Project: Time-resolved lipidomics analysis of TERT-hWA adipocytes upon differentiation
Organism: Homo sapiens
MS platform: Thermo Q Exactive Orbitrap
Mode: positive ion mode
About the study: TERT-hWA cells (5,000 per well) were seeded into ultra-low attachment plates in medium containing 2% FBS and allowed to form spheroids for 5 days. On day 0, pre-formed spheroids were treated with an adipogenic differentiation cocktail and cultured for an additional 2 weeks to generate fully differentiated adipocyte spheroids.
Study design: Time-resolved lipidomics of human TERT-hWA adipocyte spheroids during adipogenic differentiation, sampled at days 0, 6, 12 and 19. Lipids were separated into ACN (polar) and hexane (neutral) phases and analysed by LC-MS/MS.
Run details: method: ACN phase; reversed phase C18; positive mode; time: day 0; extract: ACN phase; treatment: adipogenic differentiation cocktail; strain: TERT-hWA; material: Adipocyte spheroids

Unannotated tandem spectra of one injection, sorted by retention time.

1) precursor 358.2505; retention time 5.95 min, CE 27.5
50.898:77
90.977:115
91.055:813
97.006:156
97.009:148
149.024:466
159.021:82
164.921:1000
191.071:103
209.082:110
215.084:345
222.880:646
232.909:286
275.141:137

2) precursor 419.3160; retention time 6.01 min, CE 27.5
57.071:427
71.086:1000
85.102:476
97.008:32
149.024:446
167.034:56
191.071:75
209.082:79
251.048:34
307.110:32

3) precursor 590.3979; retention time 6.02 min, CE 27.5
97.007:163
201.796:36
307.110:107
363.173:1000
419.235:479
423.231:200
433.215:234
471.268:42
475.298:78
479.294:160
489.278:403
499.426:35
535.357:43
545.339:185

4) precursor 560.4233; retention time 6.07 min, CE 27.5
60.082:39
65.973:40
65.975:305
90.977:42
97.006:57
97.009:56
102.128:1000
220.935:59
288.923:66
306.851:35

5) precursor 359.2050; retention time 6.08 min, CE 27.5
66.020:357
73.029:69
80.948:32
91.055:66
96.923:53
97.007:128
164.921:1000
170.970:34
216.087:35
222.879:565
232.908:163
290.867:45
299.262:35
341.211:94

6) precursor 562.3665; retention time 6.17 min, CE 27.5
97.007:585
102.128:182
164.921:240
222.879:403
232.898:192
232.908:1000
290.867:705
300.895:905
358.855:250
363.172:820
419.236:586
423.230:167
489.277:337
545.342:222

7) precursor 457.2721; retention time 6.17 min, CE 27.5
51.947:103
90.977:146
97.006:330
97.009:162
106.998:109
139.115:111
142.899:111
193.204:123
195.887:118
204.799:132
257.029:102
353.944:130
377.101:116
457.277:1000

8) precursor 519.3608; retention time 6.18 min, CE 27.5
60.082:132
65.907:1000
65.909:129
97.006:336
143.172:80
178.209:90
220.020:91
332.281:88
418.261:127
475.126:99
512.906:91

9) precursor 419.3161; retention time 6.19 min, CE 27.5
57.071:425
71.086:1000
85.102:494
149.024:516
164.921:31
167.034:57
191.071:69
209.081:93

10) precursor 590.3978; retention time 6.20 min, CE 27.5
85.071:40
97.006:72
97.009:98
302.235:43
307.110:168
363.173:1000
419.236:443
423.232:195
433.215:198
475.299:114
479.293:64
489.277:288
535.354:52
545.339:138

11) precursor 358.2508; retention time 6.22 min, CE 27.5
66.084:728
91.055:797
97.007:246
128.954:73
149.023:378
164.921:1000
209.081:100
215.083:328
216.834:66
222.879:598
232.908:239
271.148:78
275.141:167
296.000:70

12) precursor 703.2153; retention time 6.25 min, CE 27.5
89.060:75
90.977:147
91.058:244
158.964:221
167.055:90
223.064:167
226.952:1000
285.010:149
299.062:198
300.063:126
355.070:242
356.071:263
359.029:255
360.029:213

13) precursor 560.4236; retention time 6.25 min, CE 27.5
60.082:44
65.974:202
65.976:48
90.977:36
97.006:47
97.009:39
102.128:1000
288.922:75
306.853:42

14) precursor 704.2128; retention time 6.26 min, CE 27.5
91.058:1000
97.008:901
223.064:587
225.061:331
226.952:459
285.011:470
299.063:400
300.062:306
355.071:678
356.071:329
357.067:943
359.029:475
360.028:306
361.028:474

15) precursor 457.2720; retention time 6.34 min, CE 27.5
80.949:186
90.977:151
91.080:141
97.006:608
164.921:268
232.762:150
336.906:148
457.276:1000

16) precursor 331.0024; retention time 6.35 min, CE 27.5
80.949:79
97.006:35
98.985:1000
159.042:221
174.992:35
176.990:142
215.084:35

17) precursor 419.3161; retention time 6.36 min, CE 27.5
57.071:410
71.086:1000
85.102:496
127.148:37
149.024:551
167.034:65
191.071:82
209.081:94

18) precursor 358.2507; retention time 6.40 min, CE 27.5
90.977:70
91.055:634
96.922:95
97.007:194
149.024:283
159.918:55
164.921:1000
209.081:81
215.084:368
220.111:54
222.879:593
232.909:275
252.128:56
275.140:73

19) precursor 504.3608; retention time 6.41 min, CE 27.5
96.922:60
97.008:94
164.921:131
232.908:489
291.115:174
300.896:201
347.177:1000
403.240:338
407.236:288
459.303:76
463.298:112

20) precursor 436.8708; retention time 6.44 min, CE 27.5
57.071:229
71.086:275
72.090:57
96.922:80
149.024:1000
150.027:229
164.921:461
167.034:293
168.038:74
191.071:146
209.081:135
210.085:63
232.908:746
300.896:135

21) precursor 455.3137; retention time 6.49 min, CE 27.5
53.008:42
57.011:39
74.987:45
84.081:41
96.095:40
97.006:88
97.009:85
112.116:43
164.921:67
195.805:49
302.146:56
413.265:61
414.270:198
455.314:1000

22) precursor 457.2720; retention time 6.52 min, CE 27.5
65.969:122
72.896:144
97.008:755
106.945:137
106.974:157
163.819:138
200.117:178
214.117:172
245.134:156
274.334:140
312.060:148
326.367:161
457.278:1000

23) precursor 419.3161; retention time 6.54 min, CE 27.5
57.071:444
71.086:1000
85.102:519
127.149:37
149.024:630
167.034:68
191.071:93
209.081:116

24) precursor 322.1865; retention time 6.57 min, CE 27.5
56.056:92
57.071:151
62.956:110
66.053:189
66.055:1000
89.061:134
97.007:355
128.954:194
131.989:85
157.050:143
187.097:265
204.164:91
250.793:87
277.189:94

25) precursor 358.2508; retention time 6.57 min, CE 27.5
91.055:804
97.006:312
115.075:78
124.041:67
149.024:384
159.021:73
164.921:1000
215.084:323
222.880:618
222.960:68
232.908:229
271.144:73
323.388:66
331.203:74

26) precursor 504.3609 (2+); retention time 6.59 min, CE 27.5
232.908:358
300.896:376
308.113:79
347.178:487
363.172:163
364.176:206
391.204:375
392.207:1000
403.240:377
407.235:105
447.267:78
448.270:489
459.303:96
463.298:93

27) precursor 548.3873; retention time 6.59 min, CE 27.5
57.071:30
97.006:37
158.964:48
216.923:45
218.920:46
307.110:62
335.141:67
363.172:242
391.204:1000
423.229:38
447.267:719
451.262:40
503.329:218
507.324:50

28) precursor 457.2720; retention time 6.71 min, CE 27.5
80.949:195
81.920:99
90.977:117
97.007:487
107.967:146
111.879:96
325.834:121
400.180:112
449.999:110
457.277:1000

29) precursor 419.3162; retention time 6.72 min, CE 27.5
57.071:418
71.086:1000
85.102:515
149.024:690
167.034:71
191.071:101
209.081:108

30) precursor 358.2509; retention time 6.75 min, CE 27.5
57.071:75
66.008:504
66.010:192
91.055:668
96.922:96
97.008:232
149.024:302
164.921:1000
209.082:77
215.083:289
222.879:797
232.908:156
275.141:122
289.930:87

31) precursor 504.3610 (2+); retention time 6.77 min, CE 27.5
96.922:96
97.007:153
164.921:184
232.908:1000
300.896:937
347.178:985
364.176:117
391.204:139
392.207:294
403.240:642
407.235:120
448.270:221
459.303:193
463.298:189

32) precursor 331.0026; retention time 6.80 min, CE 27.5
80.949:52
97.008:50
98.985:1000
116.995:33
159.042:214
174.993:53
176.990:135
204.914:32

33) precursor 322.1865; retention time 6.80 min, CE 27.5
62.924:351
80.924:339
97.006:1000
128.954:486
131.961:414
151.096:378
157.050:497
187.097:754
299.061:562
313.241:431

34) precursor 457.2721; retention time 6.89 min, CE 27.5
82.018:145
90.977:281
97.005:237
97.008:298
141.986:166
268.756:154
302.848:177
457.276:1000

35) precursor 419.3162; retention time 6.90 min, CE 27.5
57.071:417
66.073:92
66.075:74
71.086:1000
85.102:523
97.009:32
147.998:37
149.024:799
164.921:62
167.034:68
191.071:109
209.081:98

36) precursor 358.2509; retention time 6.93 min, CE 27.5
91.055:681
93.038:68
97.006:161
97.009:182
149.024:445
159.021:70
164.921:1000
191.070:78
209.081:113
215.084:426
222.880:722
232.909:151
243.142:65
275.141:69

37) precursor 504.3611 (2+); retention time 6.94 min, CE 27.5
96.922:58
97.008:98
164.921:179
232.908:1000
242.926:41
300.896:931
347.177:589
368.884:53
392.206:75
403.240:418
407.235:87
459.303:133
463.297:110
898.289:37

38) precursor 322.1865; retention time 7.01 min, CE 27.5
53.985:142
80.949:190
89.060:205
97.008:1000
108.060:142
113.846:156
114.937:161
128.954:258
187.097:371
227.018:162
229.221:191
266.013:146
299.062:281
299.111:166

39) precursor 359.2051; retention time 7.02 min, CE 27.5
64.957:31
76.936:35
89.100:32
91.055:56
96.922:52
97.009:70
104.047:37
111.080:34
135.081:33
149.188:31
164.921:1000
222.879:525
232.908:183
341.211:81

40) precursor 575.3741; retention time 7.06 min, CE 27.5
97.007:48
297.149:33
445.238:215
473.307:65
501.301:1000

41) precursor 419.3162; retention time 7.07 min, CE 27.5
57.071:495
71.086:1000
80.949:34
85.102:539
97.006:80
147.998:36
149.024:830
164.921:83
167.034:98
191.071:110
209.081:119

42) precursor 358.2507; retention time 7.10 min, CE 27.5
90.977:100
91.055:992
96.922:126
97.006:113
97.009:100
102.128:86
149.024:511
159.021:81
164.921:1000
215.084:367
222.880:648
232.908:117
275.141:161
314.159:78

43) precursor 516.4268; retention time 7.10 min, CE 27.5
80.949:402
90.977:397
97.008:750
102.128:303
121.868:281
128.954:906
158.965:1000
167.982:264
181.788:298
231.734:305
242.769:285
306.853:399

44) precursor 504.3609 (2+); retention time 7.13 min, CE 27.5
96.922:114
97.006:77
106.951:52
164.921:155
232.908:1000
300.896:987
347.178:625
368.883:59
403.241:309
407.235:102
459.303:131
463.298:112
519.359:47
1004.996:45

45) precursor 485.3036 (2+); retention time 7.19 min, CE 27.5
97.006:1000
97.009:499
128.954:707
164.921:525
202.320:370
205.158:376
216.923:416
222.880:454
290.868:456
479.179:379
606.973:367
608.102:371
757.873:385
793.220:378

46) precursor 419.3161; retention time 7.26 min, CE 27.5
57.071:365
71.086:1000
85.102:472
97.008:82
147.999:72
149.024:701
164.921:50
191.071:91
209.081:130

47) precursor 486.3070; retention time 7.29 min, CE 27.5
51.930:268
63.059:327
86.924:297
90.977:331
97.008:1000
98.917:295
128.954:769
130.883:285
164.921:780
222.880:764
224.877:894
232.909:912
282.835:372
382.271:349

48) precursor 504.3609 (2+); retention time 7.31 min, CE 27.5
96.922:63
97.006:105
97.009:60
164.921:111
232.908:1000
300.896:969
347.178:435
368.884:124
403.240:279
407.235:96
459.302:63
463.299:78
525.615:43
757.746:49

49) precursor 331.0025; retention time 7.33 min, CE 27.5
80.949:45
97.008:96
98.985:1000
116.995:31
159.042:210
174.992:64
176.989:110
215.084:46

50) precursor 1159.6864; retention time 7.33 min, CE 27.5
90.978:34
97.006:28
97.009:31
128.849:29
128.855:38
158.965:30
226.952:48
334.129:17
730.679:15
903.238:16
1092.488:16
1124.184:15
1144.663:19
1159.687:1000

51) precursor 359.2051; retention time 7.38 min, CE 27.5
89.060:39
91.055:65
96.922:62
97.006:76
97.009:71
149.023:37
164.921:1000
174.820:32
222.879:603
232.908:214
248.851:34
341.211:81

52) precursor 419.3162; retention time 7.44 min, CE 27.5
57.071:415
71.086:1000
80.949:44
85.102:581
97.008:106
147.998:73
149.024:819
164.921:106
167.034:82
191.071:93
209.081:107
218.122:38
223.944:34
238.926:40

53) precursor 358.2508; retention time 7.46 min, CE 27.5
91.055:868
97.008:159
120.046:62
139.122:71
149.024:332
164.921:1000
209.081:69
210.919:76
215.083:358
222.879:388
232.082:103
232.908:192
275.141:110
329.087:62

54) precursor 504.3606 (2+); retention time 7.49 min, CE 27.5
96.922:77
97.008:90
106.951:51
164.921:171
232.908:1000
300.896:965
347.178:401
368.884:63
403.240:253
407.236:76
459.304:101
463.299:45
518.870:41
785.847:41

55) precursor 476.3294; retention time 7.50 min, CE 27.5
65.974:99
65.976:353
89.060:61
90.977:122
97.009:72
158.965:67
222.879:59
232.910:71
291.115:175
347.178:1000
403.240:315
407.236:201
459.302:55
463.299:115

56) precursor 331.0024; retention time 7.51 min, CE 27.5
80.949:49
97.006:43
97.009:31
98.985:1000
116.995:34
159.042:236
174.992:66
176.989:125
204.913:35
216.087:30

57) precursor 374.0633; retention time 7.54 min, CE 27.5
51.057:195
74.005:182
90.977:245
97.008:1000
98.985:689
102.128:272
159.042:250
174.993:552
176.990:281
238.938:196
251.001:252
338.105:249

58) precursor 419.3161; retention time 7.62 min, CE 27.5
57.071:639
71.086:1000
85.102:515
97.005:61
97.008:161
147.999:115
149.024:714
164.921:166
167.035:79
191.071:142
209.081:140
224.876:63
251.048:89
367.430:55

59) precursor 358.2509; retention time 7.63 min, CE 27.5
91.055:651
97.006:258
97.009:135
149.024:362
159.130:64
164.921:1000
209.081:95
215.084:469
222.880:729
232.909:181
275.140:154
294.216:65
332.223:68
340.246:71

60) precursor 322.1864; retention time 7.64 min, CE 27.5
57.071:416
75.004:440
89.060:485
97.006:591
97.009:882
128.954:611
143.057:494
157.050:1000
180.895:533
187.097:859
222.060:443
273.975:433

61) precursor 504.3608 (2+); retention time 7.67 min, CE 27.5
96.922:128
97.008:89
106.951:40
164.921:173
232.908:1000
300.896:901
347.178:304
368.884:89
403.240:236
407.234:80
459.303:40
463.297:46
608.026:36
770.118:39

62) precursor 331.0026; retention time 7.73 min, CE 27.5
80.949:72
97.006:68
97.009:57
98.985:1000
100.989:34
116.995:43
159.042:275
174.993:79
176.990:111
204.913:52

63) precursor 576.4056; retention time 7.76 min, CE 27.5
57.071:68
90.977:86
97.007:126
97.010:50
158.965:53
226.952:38
240.094:32
335.128:62
373.180:229
391.191:1000
429.217:57
429.244:523
447.254:653
485.308:40

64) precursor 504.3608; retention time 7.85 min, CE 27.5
65.975:425
96.922:92
97.006:75
97.009:65
164.921:261
225.972:33
232.908:1000
300.896:451
331.123:37
347.178:254
374.184:44
403.241:55
407.235:38
417.391:37

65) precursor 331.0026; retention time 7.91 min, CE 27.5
65.907:188
80.949:35
97.009:33
98.985:1000
116.995:40
159.042:260
174.992:96
176.989:111
204.913:37

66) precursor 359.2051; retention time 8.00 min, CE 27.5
70.947:48
80.949:75
96.922:46
97.008:97
144.038:42
149.024:49
150.027:39
164.921:1000
188.814:39
201.122:39
222.880:678
232.908:206
290.867:40
341.213:48

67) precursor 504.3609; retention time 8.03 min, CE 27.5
57.071:60
96.922:209
96.959:50
97.008:156
112.060:56
122.836:49
145.007:52
164.921:268
232.908:1000
300.896:700
347.178:327
347.195:60
403.240:102
407.236:126

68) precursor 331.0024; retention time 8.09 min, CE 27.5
80.949:41
97.008:52
98.985:1000
159.042:241
174.993:68
176.990:144
215.083:33
216.087:45

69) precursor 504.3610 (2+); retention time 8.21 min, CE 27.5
96.922:95
97.007:134
136.289:38
164.921:134
232.908:921
242.926:40
300.896:1000
347.178:317
368.884:84
403.240:158
407.236:56
459.302:66
463.298:37
548.540:40

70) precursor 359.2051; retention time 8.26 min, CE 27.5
79.114:40
80.948:40
91.055:83
92.058:55
96.922:39
97.007:132
101.060:40
149.024:45
164.921:1000
191.220:35
222.879:553
232.908:138
259.250:40
359.202:56

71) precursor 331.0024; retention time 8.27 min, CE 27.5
80.949:57
97.008:36
98.985:1000
159.042:230
174.993:42
176.990:111
204.913:39
215.084:30

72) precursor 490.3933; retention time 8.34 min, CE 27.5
82.946:747
90.977:992
97.007:580
137.942:114
158.964:1000
164.921:112
212.890:131
218.921:906
226.952:965
249.817:110
299.123:110
306.850:174
344.100:135
356.863:114

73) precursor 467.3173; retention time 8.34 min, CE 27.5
51.924:45
66.085:343
66.087:68
80.949:93
90.977:39
97.007:123
133.086:41
149.866:40
151.914:39
164.921:43
173.183:38
236.029:43
307.105:37
467.318:1000

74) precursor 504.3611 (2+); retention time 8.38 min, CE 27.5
96.922:74
97.007:187
128.954:36
164.921:170
204.937:35
232.908:919
282.738:33
300.896:1000
347.178:309
368.884:100
403.241:245
459.304:60
501.449:37
619.704:39

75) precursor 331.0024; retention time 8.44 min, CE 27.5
80.949:67
97.008:49
98.985:1000
116.995:45
159.042:234
174.993:50
176.989:103
215.083:34

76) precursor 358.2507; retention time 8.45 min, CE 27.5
57.071:81
59.999:79
91.055:1000
97.008:296
108.003:81
144.191:78
149.024:562
164.921:955
215.084:349
222.879:508
232.909:203
275.142:165
289.929:90
299.237:92

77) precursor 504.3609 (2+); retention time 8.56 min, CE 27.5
96.922:142
97.007:133
106.951:59
164.921:181
232.908:1000
300.896:985
347.177:369
368.882:84
403.240:216
407.236:82
457.244:45
459.302:74
475.935:44
757.726:50

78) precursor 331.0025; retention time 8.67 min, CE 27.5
80.949:42
97.005:52
97.009:59
98.985:1000
116.995:35
159.042:257
174.992:75
176.990:154
204.914:30
237.047:32

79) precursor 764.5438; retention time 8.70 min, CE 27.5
176.993:36
195.003:1000
570.548:117
592.530:46

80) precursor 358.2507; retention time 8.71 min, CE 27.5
87.045:91
91.055:1000
96.922:119
97.006:289
102.129:91
149.024:491
164.921:762
204.914:92
208.756:89
215.084:365
222.879:628
232.909:169
275.142:96
328.278:91

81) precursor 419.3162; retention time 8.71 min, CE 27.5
57.071:542
65.057:61
66.007:301
66.009:328
71.086:1000
85.102:475
97.006:163
119.078:61
147.998:79
149.024:653
164.921:89
167.034:77
191.070:84
209.081:138

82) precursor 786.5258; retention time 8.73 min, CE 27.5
97.008:36
176.993:38
184.074:32
198.975:1000
216.985:103
497.224:31
522.320:62
544.301:49
786.526:544

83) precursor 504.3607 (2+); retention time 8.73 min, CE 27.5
96.922:107
97.006:110
164.921:129
232.908:1000
242.926:84
300.896:914
347.177:507
368.883:121
403.241:261
407.236:112
456.519:73
459.302:149
463.298:115
607.210:63

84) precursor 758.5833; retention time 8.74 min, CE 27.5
57.071:77
71.086:52
81.071:55
83.086:52
85.102:52
95.086:71
97.008:124
97.102:45
123.117:47
184.074:254
185.077:43
271.290:73
300.897:43
569.542:1000

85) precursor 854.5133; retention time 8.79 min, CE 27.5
97.006:62
198.975:733
216.985:36
522.319:40
712.488:35
786.526:1000

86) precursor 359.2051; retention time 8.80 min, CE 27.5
91.055:96
97.005:95
97.008:456
118.881:51
120.146:52
128.966:52
154.923:58
164.921:1000
222.880:673
228.762:75
228.772:69
232.908:194
242.224:54
290.866:56

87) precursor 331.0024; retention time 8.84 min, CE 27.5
65.939:186
80.949:34
97.008:60
98.985:1000
159.042:249
174.993:51
176.989:124
216.087:35

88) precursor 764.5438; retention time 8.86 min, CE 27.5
176.993:38
195.003:1000
570.548:116
592.530:43

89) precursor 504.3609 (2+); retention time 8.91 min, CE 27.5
96.922:88
97.006:124
97.009:68
152.737:45
164.921:167
232.897:141
232.908:953
300.896:1000
347.178:311
368.884:67
403.239:219
407.235:67
459.304:49
864.702:48

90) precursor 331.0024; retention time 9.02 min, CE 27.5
80.948:57
97.007:54
98.985:1000
100.989:30
116.995:36
159.042:206
174.993:65
176.990:129

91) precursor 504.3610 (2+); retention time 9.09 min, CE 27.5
96.922:161
97.008:89
132.305:41
164.921:197
232.908:1000
300.896:815
347.178:350
368.883:69
403.240:164
407.234:71
668.316:41
692.749:48
816.068:44
856.365:43
